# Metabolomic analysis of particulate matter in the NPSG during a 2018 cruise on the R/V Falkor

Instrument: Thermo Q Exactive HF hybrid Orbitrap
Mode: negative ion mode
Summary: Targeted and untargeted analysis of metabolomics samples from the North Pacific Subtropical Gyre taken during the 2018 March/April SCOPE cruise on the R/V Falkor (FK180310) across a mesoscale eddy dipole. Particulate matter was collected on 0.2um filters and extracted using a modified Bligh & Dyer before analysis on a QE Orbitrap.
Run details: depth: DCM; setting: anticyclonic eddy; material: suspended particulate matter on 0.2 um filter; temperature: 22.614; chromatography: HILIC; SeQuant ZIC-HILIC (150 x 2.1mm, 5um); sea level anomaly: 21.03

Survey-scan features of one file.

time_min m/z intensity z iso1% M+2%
20.44 251.421 2.7e5 - - -
20.44 694.807 2.4e5 - - -
20.44 138.030 2.3e5 - - -
20.44 113.034 2.3e5 - - -
20.44 484.833 2.2e5 - - -
20.44 152.046 2.1e5 - - -
20.44 161.046 2.0e5 - - -
20.44 96.055 1.9e5 - - -
20.44 114.019 1.8e5 - - -
20.44 139.993 1.8e5 - - -
20.46 349.884 2.4e5 - - -
20.46 114.935 2.2e5 - - -
20.46 60.957 2.2e5 - - -
20.46 311.882 2.1e5 - - -
20.46 101.034 2.0e5 - - -
20.47 157.051 3.7e5 - - -
20.47 90.009 3.4e5 - - -
20.47 323.899 2.0e5 - - -
20.49 130.040 6.8e5 - - -
20.49 118.040 6.3e5 - - -
20.49 175.062 5.1e5 - - -
20.49 82.040 5.1e5 - - -
20.49 97.040 4.4e5 - - -
20.49 76.987 3.5e5 - - -
20.49 147.067 3.5e5 - - -
20.49 160.051 3.0e5 - - -
20.49 133.040 2.8e5 - - -
20.49 116.024 2.2e5 - - -
20.49 788.730 2.2e5 - - -
20.50 124.051 4.3e5 - - -
20.50 110.035 4.1e5 - - -
20.50 133.051 3.8e5 - - -
20.50 146.035 2.9e5 - - -
20.50 187.062 2.7e5 - - -
20.50 96.008 2.2e5 - - -
20.50 208.953 1.8e5 - - -
20.50 225.968 1.5e5 - - -
20.52 500.825 6.9e5 - - -
20.52 845.227 3.0e5 - - -
20.53 61.115 7.1e5 - - -
20.53 60.869 6.8e5 - - -
20.53 463.351 4.4e5 - - -
20.53 694.265 3.6e5 - - -
20.53 821.720 3.5e5 - - -
20.53 261.918 3.4e5 - - -
20.53 168.961 3.1e5 - - -
20.53 514.819 2.7e5 - - -
20.53 702.099 2.4e5 - - -
20.53 432.816 1.5e5 - - -
20.55 727.754 6.8e5 - - -
20.55 641.282 4.8e5 - - -
20.55 735.746 3.6e5 - - -
20.55 682.766 3.4e5 - - -
20.55 486.855 2.4e5 - - -
20.56 768.737 5.3e5 - - -
20.56 838.392 3.7e5 - - -
20.58 190.943 5.7e5 - - -
20.58 61.027 3.2e5 - - -
20.58 315.902 3.1e5 - - -
20.58 795.400 2.8e5 - - -
20.59 186.078 2.4e5 - - -
20.62 162.066 3.1e5 - - -
20.62 885.695 3.1e5 - - -
20.62 800.772 3.1e5 - - -
20.62 119.024 3.0e5 - - -
20.62 369.386 2.8e5 - - -
20.62 189.078 2.6e5 - - -
20.62 343.897 2.6e5 - - -
20.62 60.974 1.9e5 - - -
20.62 207.953 1.7e5 - - -
20.64 622.796 3.4e5 - - -
20.64 841.708 3.2e5 - - -
20.64 187.062 2.8e5 - - -
20.64 323.899 2.3e5 - - -
20.64 73.028 2.2e5 - - -
20.64 284.408 2.0e5 - - -
20.65 496.836 6.2e5 - - -
20.65 878.708 3.1e5 - - -
20.65 243.919 2.0e5 - - -
20.67 357.884 5.6e5 - - -
20.67 704.766 4.2e5 - - -
20.67 727.251 3.9e5 - - -
20.67 227.316 3.8e5 - - -
20.67 716.756 3.6e5 - - -
20.67 833.723 3.5e5 - - -
20.67 651.782 3.1e5 - - -
20.67 486.856 3.0e5 - - -
20.67 349.390 2.5e5 - - -
20.67 60.957 2.4e5 - - -
20.67 484.833 2.3e5 - - -
20.67 255.233 1.7e5 - - -
20.68 817.396 4.0e5 - - -
20.68 830.050 3.2e5 - - -
20.68 606.787 3.0e5 - - -
20.68 750.761 2.8e5 - - -
20.68 61.036 1.8e5 - - -
20.70 588.799 3.0e5 - - -
20.70 564.795 2.9e5 - - -
20.70 314.917 2.5e5 - - -
20.70 752.080 2.4e5 - - -
